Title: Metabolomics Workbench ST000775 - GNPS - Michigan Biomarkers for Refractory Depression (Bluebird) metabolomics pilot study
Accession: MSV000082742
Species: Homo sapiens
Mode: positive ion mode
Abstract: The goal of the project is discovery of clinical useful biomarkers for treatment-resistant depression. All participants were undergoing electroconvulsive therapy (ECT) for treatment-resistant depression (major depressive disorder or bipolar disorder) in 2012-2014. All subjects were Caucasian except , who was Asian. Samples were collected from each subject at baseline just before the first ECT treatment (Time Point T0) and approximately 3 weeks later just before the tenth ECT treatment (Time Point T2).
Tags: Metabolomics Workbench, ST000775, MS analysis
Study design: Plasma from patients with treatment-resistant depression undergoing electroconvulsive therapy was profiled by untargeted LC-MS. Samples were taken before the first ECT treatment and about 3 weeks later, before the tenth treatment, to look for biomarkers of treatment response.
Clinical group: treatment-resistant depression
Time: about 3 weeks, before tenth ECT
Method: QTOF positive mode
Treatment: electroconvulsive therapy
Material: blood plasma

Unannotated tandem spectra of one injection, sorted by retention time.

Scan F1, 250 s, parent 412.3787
293.006 100; 232.982 98; 352.042 73
217.018 47; 88.077 47; 100.112 45
218.021 43; 395.242 34; 412.375 27
294.005 20

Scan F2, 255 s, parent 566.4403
369.351 100; 479.371 67; 566.436 51
372.057 16; 419.351 16; 461.362 11
371.056 11; 195.036 7; 196.039 4
321.242 3

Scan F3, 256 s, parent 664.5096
664.500 100; 655.993 11; 608.396 9
496.268 9; 552.331 5; 495.272 5
173.154 4; 231.195 4; 629.494 4
579.465 4

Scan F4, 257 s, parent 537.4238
537.424 100; 59.063 28; 195.037 9
417.142 2; 417.175 2; 477.326 2
433.252 1; 282.056 1; 504.098 1
372.948 1

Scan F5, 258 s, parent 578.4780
561.490 100; 578.485 83; 479.373 44
543.476 22; 525.469 17; 419.341 15
293.245 10; 280.236 7; 511.205 6
100.113 6

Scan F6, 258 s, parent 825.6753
541.392 100; 825.672 60; 808.651 32
175.133 8; 233.175 6; 291.216 5
117.092 3

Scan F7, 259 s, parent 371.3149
195.036 100; 116.967 50; 59.063 43
329.005 30; 268.261 15; 326.338 13
129.054 12; 268.947 11; 292.993 6
293.020 6

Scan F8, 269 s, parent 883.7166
599.432 100; 883.716 74; 866.691 34
175.132 7; 233.175 6; 291.216 5
117.091 4; 349.256 3

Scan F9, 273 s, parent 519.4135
519.411 100; 501.358 33; 59.062 15
361.324 11; 177.053 6; 443.350 6
398.997 5; 484.255 5; 347.293 4
195.036 4

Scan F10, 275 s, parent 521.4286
360.327 100; 195.033 83; 521.430 71
376.292 63; 459.290 45; 59.062 34
477.302 14; 116.970 14; 461.291 14
454.295 13

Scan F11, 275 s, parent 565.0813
371.055 100; 195.036 27; 329.009 11
565.080 9; 310.995 4; 116.969 4

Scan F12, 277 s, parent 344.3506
327.079 100; 344.349 97; 251.044 11
215.028 11; 233.034 10; 327.017 8
152.059 8; 327.300 7; 228.093 7
327.193 7

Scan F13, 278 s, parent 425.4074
88.077 100; 425.409 90; 239.153 9
59.063 5

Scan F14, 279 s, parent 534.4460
195.034 100; 435.354 61; 534.454 41
196.045 27; 197.041 24; 116.967 19
100.110 19; 196.032 19; 439.133 16
534.439 15

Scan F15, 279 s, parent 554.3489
217.019 100; 371.104 37; 355.069 16
281.050 12; 223.051 8

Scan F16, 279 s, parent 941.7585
657.479 100; 941.761 94; 924.714 20
924.753 15; 233.178 10; 175.131 9
349.264 5; 117.089 3; 407.306 3
291.213 3

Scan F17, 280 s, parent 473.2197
417.159 100; 473.221 46; 147.020 13
361.097 11; 305.033 6; 165.031 5
147.116 5; 229.002 5; 210.992 3

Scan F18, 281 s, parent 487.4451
487.444 100; 59.063 55; 427.002 27
427.018 15; 165.094 11; 357.054 10
232.980 10; 469.342 9; 195.039 9
116.964 7

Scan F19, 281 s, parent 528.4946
528.501 100; 100.114 63; 59.062 21
411.387 15; 329.204 9; 468.357 8
295.174 8; 83.090 8; 324.248 7
323.217 7

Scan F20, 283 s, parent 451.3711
451.375 100; 390.978 11; 59.063 7
330.942 6; 434.160 4; 391.019 3
147.114 2; 287.017 2; 232.987 1
346.984 1

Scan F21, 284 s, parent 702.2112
702.217 100; 355.068 75; 371.102 64
445.121 51; 429.092 41; 341.017 33
281.053 27; 643.290 19; 223.061 15
266.998 14

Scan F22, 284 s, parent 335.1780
335.177 100; 271.208 21; 228.170 18
223.047 13; 213.163 11; 271.201 9
195.031 8; 211.061 6; 116.974 6
279.102 5

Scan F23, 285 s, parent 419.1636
419.164 100; 149.022 70; 71.088 27
275.163 20; 293.172 18; 127.149 16
85.103 13; 363.099 13; 314.987 10
273.215 9

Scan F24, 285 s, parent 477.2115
417.159 100; 335.179 49; 361.098 35
279.115 24; 271.206 17; 223.052 14
305.036 13; 215.144 10; 213.165 4
243.175 4

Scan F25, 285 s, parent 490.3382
473.320 100; 361.195 60; 417.254 38
305.132 18; 249.074 6

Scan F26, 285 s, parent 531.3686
531.373 100; 59.064 15; 237.082 3

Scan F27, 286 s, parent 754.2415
754.234 100; 643.278 38; 694.347 34
621.320 34; 694.395 32; 621.292 25
650.324 21; 613.483 13; 737.242 11
116.109 11

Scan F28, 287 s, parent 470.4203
270.239 100; 288.278 10; 270.271 5
227.199 4

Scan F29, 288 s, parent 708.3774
708.376 100; 621.307 14; 88.077 11
509.187 2; 565.237 1

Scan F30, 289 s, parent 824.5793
824.576 100; 806.568 65; 704.302 33
621.301 26; 184.071 18; 764.347 15
722.317 11; 720.278 11; 703.296 10
565.237 8

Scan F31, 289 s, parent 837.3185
837.317 100; 643.291 88; 217.017 20

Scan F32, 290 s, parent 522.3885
522.392 100; 350.379 35; 368.389 17
487.370 11; 445.365 8; 504.380 8
427.350 8; 479.350 5; 165.098 5
504.410 4

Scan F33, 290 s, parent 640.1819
623.315 100; 511.191 26; 567.255 26
510.189 17; 622.314 15; 566.252 9
455.129 7; 454.126 6; 336.182 5
280.119 4

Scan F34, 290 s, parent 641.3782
624.319 100; 512.193 17; 568.256 17
511.192 12; 567.251 6; 623.314 5
456.130 3; 455.129 3

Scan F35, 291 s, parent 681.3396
621.310 100; 509.183 34; 565.247 24
59.063 8; 453.122 7; 335.177 6
279.116 5; 271.207 4; 622.313 4
223.052 3

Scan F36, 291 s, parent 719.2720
719.276 100; 184.073 58; 701.559 7
659.264 3; 465.345 2; 463.334 2
677.278 2; 367.105 2

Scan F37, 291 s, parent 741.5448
741.545 100; 558.488 29; 659.270 27
184.074 8; 682.484 7; 622.300 6
682.455 3; 283.281 3; 621.400 3
659.312 2

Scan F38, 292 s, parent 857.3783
237.084 100; 857.385 44; 195.036 23
116.969 4

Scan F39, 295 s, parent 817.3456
817.341 100; 195.036 60; 196.039 19
184.074 6; 116.967 5; 197.043 5
757.224 3; 643.298 3; 134.979 2

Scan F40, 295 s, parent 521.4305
521.431 100; 59.064 29; 195.038 9
184.073 2; 503.432 2; 441.353 1
461.122 1

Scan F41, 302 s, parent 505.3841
505.377 100; 445.367 23; 488.347 10
417.365 8; 375.300 8; 417.376 7
291.184 7; 177.092 7; 151.076 6
403.343 6

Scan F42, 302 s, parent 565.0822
371.055 100; 195.035 22; 565.080 13
329.005 11; 311.000 4; 116.969 4

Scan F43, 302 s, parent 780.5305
720.267 100; 682.553 97; 184.073 88
597.469 25; 682.576 25; 721.487 21
264.266 17; 721.469 14; 520.516 12
160.095 9

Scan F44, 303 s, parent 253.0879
195.036 100; 116.968 68; 59.063 41
253.090 12; 134.979 6

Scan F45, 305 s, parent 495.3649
419.352 100; 495.367 71; 153.055 20
125.061 12; 374.947 5; 301.072 5
413.268 5; 363.314 5; 59.063 4
374.989 4

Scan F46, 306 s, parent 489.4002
237.085 100; 456.362 64; 195.035 57
431.121 41; 431.357 36; 59.063 32
456.347 28; 406.260 8; 297.036 7
295.141 7

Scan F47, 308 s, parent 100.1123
55.057 100; 83.088 78; 100.115 51

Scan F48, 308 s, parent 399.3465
338.966 100; 256.960 69; 381.312 63
129.058 62; 111.047 48; 199.072 40
296.301 39; 101.060 38; 255.191 37
299.160 37

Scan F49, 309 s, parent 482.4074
447.378 100; 482.410 93; 283.175 58
465.387 28; 133.085 13; 89.061 12
441.286 8; 195.033 8; 308.302 7
89.067 6

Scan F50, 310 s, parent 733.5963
675.542 100; 184.073 30; 733.592 14

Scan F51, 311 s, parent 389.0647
195.036 100; 116.968 32; 371.055 19
389.064 8; 134.979 5

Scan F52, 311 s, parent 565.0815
371.056 100; 195.036 26; 329.007 11
565.083 7; 310.997 4; 353.043 4
268.951 4; 116.969 3

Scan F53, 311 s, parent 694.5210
694.517 100; 579.533 60; 492.480 12
474.466 8; 664.980 6; 602.969 3
654.429 3; 654.394 2; 628.420 2
280.257 2

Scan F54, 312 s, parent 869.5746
675.544 100; 184.072 21; 869.569 21

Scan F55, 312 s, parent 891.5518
697.521 100; 638.451 18; 891.540 11
514.454 6

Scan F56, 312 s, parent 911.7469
599.439 100; 911.748 89; 894.718 39
175.132 12; 233.174 6; 697.519 5
349.260 5; 675.564 4; 675.521 4
184.084 3

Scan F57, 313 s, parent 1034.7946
697.527 100; 638.442 19; 514.450 17
638.480 14; 697.487 9; 974.534 7
696.539 5

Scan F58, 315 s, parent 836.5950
836.600 100; 818.590 73; 776.486 33
494.484 27; 493.480 22; 492.480 14
576.504 14; 778.539 8; 236.236 7
512.498 5

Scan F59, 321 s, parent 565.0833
371.054 100; 195.038 27; 329.008 14
565.078 8; 310.998 6; 353.047 5
116.968 5; 268.954 4

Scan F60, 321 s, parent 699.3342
639.134 100; 184.072 54; 675.526 41
195.043 29; 640.461 13; 184.061 7

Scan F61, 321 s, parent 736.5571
678.510 100; 184.074 27; 736.556 21
719.537 5; 618.170 4

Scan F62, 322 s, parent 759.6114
701.559 100; 184.074 31; 759.600 17

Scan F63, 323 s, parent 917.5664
723.541 100; 917.572 16; 664.463 15
540.475 5

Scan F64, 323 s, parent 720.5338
720.536 100; 621.348 38; 518.499 10
500.482 9; 690.997 5; 184.075 5
654.412 4; 100.113 4; 680.438 3
262.259 2

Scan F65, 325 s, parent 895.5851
701.558 100; 895.586 20; 184.074 17

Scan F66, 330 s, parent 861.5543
601.524 100; 843.605 55; 519.492 36
774.565 23; 184.074 23; 518.481 15
801.521 11; 676.535 10; 803.529 9
537.493 9

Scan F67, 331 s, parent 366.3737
366.378 100; 349.347 28; 279.102 12
331.346 12; 135.116 6; 349.296 4
284.296 3; 97.104 2; 83.083 2
268.266 2

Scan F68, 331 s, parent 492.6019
419.243 100; 363.171 81; 429.367 73
475.306 68; 475.285 64; 431.365 37
251.045 30; 307.109 29; 307.118 28
431.339 25

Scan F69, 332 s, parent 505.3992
59.063 100; 470.372 15; 445.386 9
445.362 4

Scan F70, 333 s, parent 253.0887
195.036 100; 116.968 71; 59.063 41
253.090 8; 134.978 6

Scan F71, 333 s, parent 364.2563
364.255 100; 355.259 30; 170.129 18
162.952 15; 222.020 15; 184.083 7
166.067 5; 347.249 5; 118.925 4
250.257 4

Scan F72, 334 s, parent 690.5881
184.073 100; 185.076 20; 672.553 4

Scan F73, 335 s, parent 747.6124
689.558 100; 747.602 47; 184.073 37

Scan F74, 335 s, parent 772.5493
772.543 100; 184.073 14; 712.540 12
653.477 2; 714.500 1; 713.471 1
711.576 1; 653.441 1; 653.497 1
770.098 1

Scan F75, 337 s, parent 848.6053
506.491 100; 830.595 81; 848.600 68
788.522 26; 250.249 19; 488.473 11
750.538 10; 789.508 10; 524.487 9
394.190 9

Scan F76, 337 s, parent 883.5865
689.560 100; 184.072 18; 883.593 15
825.594 6

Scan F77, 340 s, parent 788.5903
730.536 100; 788.589 22; 184.073 16

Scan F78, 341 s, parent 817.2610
817.253 100; 730.533 26; 184.073 13
759.581 12; 59.064 11; 759.549 10
371.055 7; 758.569 7; 219.179 5
730.489 5

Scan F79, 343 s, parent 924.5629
730.536 100; 924.560 29; 184.072 11

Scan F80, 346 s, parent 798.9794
411.043 100; 184.075 71; 217.018 59
780.623 35; 411.073 24; 780.546 23
605.065 17; 781.082 16; 605.105 10
587.074 10

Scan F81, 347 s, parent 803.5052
219.175 100; 220.178 77; 786.533 28
221.181 18; 744.459 6; 620.475 5
730.472 4

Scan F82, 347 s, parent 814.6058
756.552 100; 814.605 18; 184.073 14

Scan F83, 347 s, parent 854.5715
854.564 100; 577.517 24; 184.073 13
794.499 2; 837.552 2; 795.472 1
600.304 1

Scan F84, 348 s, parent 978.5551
195.036 100; 978.553 68; 784.580 14
784.608 10; 784.549 7; 116.968 5

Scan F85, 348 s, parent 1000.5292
806.560 100; 806.502 42; 805.550 12
806.617 10; 184.074 9; 1000.538 9
217.020 4

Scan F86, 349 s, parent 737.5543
737.552 100; 678.489 20; 554.496 11
184.076 5; 678.453 2; 554.468 2
146.980 2; 554.526 2

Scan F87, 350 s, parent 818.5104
818.508 100; 760.560 22; 759.440 14
184.073 7; 219.175 5; 759.548 3
689.390 3; 703.585 2; 759.586 2
756.564 2

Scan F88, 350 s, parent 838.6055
780.550 100; 838.606 15; 184.074 13

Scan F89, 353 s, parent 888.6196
830.567 100; 888.615 20; 628.538 14
184.073 9

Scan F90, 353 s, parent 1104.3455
703.574 100; 725.553 100; 1104.331 43
802.536 23; 666.480 16; 184.073 15
780.549 14; 726.563 13; 704.572 10
542.485 4

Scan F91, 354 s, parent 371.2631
371.268 100; 162.946 67; 362.264 47
264.266 32; 195.037 22; 118.919 17
222.023 14; 116.971 10; 180.956 8
240.028 8

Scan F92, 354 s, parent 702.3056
184.074 100; 685.590 8; 445.120 7
185.079 4

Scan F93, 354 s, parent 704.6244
184.074 100; 185.076 39; 686.566 14
125.001 8; 702.320 7; 184.963 7
86.098 4

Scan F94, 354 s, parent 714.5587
703.573 100; 184.074 40; 666.485 32
714.550 27; 542.489 21; 704.589 7
573.490 6; 667.474 3

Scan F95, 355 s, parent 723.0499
723.046 100; 502.503 8; 693.513 7
520.517 5; 521.507 4; 503.511 4
462.797 3; 682.430 3; 280.269 2
264.271 2

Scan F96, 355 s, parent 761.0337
703.571 100; 184.073 28; 761.037 16

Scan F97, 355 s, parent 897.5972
703.573 100; 184.074 19; 897.603 18

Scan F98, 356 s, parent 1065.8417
703.573 100; 725.559 77; 1065.853 30
184.073 19; 666.485 9; 666.462 7
542.485 6; 704.603 5; 666.507 4
685.564 4

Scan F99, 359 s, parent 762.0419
703.572 100; 762.045 59; 184.074 44
704.579 21; 744.554 6; 621.496 6
599.503 4; 502.309 3; 682.457 3
502.336 3

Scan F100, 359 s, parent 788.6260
603.534 100; 647.502 49; 184.074 25
730.545 8; 782.571 8; 730.587 4
